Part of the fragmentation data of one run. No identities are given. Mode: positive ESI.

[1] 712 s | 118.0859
116.970 16
117.976 2
118.056 4
118.087 100

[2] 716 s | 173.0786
128.100 5
130.053 6
133.933 13
143.994 5
173.079 100

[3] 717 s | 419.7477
90.977 36
99.118 35
124.999 52
145.017 39
152.996 58
182.024 39
184.073 50
207.072 64
210.017 35
213.019 35
219.023 43
225.038 57
231.017 42
239.056 41
258.008 38
265.053 45
266.879 52
361.169 91
361.340 43
362.178 63
367.295 36
419.749 100

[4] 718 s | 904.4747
146.981 17
184.072 26
228.896 6
283.018 7
303.991 12
305.980 89
307.985 10
335.272 6
341.310 9
373.922 6
441.236 8
478.324 6
587.393 6
600.512 12
602.259 16
732.554 7
744.465 6
768.518 6
854.452 9
901.586 6
902.476 14
904.475 100

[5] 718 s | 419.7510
124.999 100
131.003 65
152.974 44
157.095 41
163.016 46
166.064 44
171.034 38
176.993 47
178.994 77
182.942 54
184.072 99
192.993 38
199.000 38
203.031 64
205.000 38
212.877 42
222.998 73
227.045 41
229.010 56
233.015 41
263.061 50
361.165 88

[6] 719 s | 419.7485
86.097 85
125.003 48
154.941 27
155.014 36
163.016 57
168.995 69
169.996 27
176.984 40
179.015 70
183.993 27
184.071 100
184.985 44
185.080 37
223.020 35
236.032 34
237.023 28
258.007 37
265.060 48
301.129 28
361.168 44
362.168 33
363.154 38

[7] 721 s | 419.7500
124.999 29
142.999 17
151.002 18
153.989 32
155.005 19
157.018 30
163.016 48
167.000 15
171.005 14
183.011 16
184.073 34
189.005 14
203.023 28
209.046 23
211.023 27
231.069 15
235.086 21
265.072 21
358.180 25
361.167 100
362.170 17
363.164 37

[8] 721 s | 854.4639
87.042 7
113.063 6
124.998 8
146.982 8
184.073 24
246.908 6
261.932 5
303.990 7
305.981 100
306.982 12
307.974 9
315.199 5
478.327 7
549.492 12
550.487 6
623.531 5
671.510 5
795.489 8
851.552 12
852.423 6
852.472 5
854.461 79

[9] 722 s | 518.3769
125.000 2
162.008 3
177.055 5
249.069 30
250.071 4
265.149 2
305.129 43
306.133 8
361.192 88
362.191 12
363.194 3
417.194 3
417.257 48
418.255 9
419.267 6
428.831 2
473.237 4
473.317 100
474.321 20
475.314 3
515.361 4
518.375 34

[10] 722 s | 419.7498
98.985 46
125.001 58
134.995 46
140.987 49
165.004 58
177.021 100
181.029 51
184.074 61
212.009 48
215.017 49
223.122 46
229.035 85
240.039 51
258.000 68
270.301 46
275.137 48
358.168 57
361.159 70
363.162 61
392.225 48
417.246 52
419.753 48

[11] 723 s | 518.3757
249.036 2
249.067 26
250.072 3
305.130 42
306.135 11
351.201 3
361.123 2
361.192 80
362.197 16
364.194 2
365.198 3
417.256 62
418.264 13
459.365 3
466.694 2
473.318 100
474.224 3
474.323 25
475.318 3
515.355 4
515.429 2
518.376 42

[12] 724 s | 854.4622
143.089 4
146.983 5
155.106 4
184.074 22
207.943 4
268.005 5
303.986 11
305.979 100
306.982 13
307.983 5
332.039 4
361.276 4
381.220 4
445.236 5
544.159 4
549.487 4
602.262 4
794.494 4
851.545 8
852.468 7
852.534 4
854.466 56

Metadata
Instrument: maXis
Study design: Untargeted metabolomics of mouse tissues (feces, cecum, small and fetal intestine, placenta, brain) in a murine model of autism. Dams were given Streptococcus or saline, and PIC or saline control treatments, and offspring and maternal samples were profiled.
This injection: run type: pooled QC
Data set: CalTech murine model autism study
Tags: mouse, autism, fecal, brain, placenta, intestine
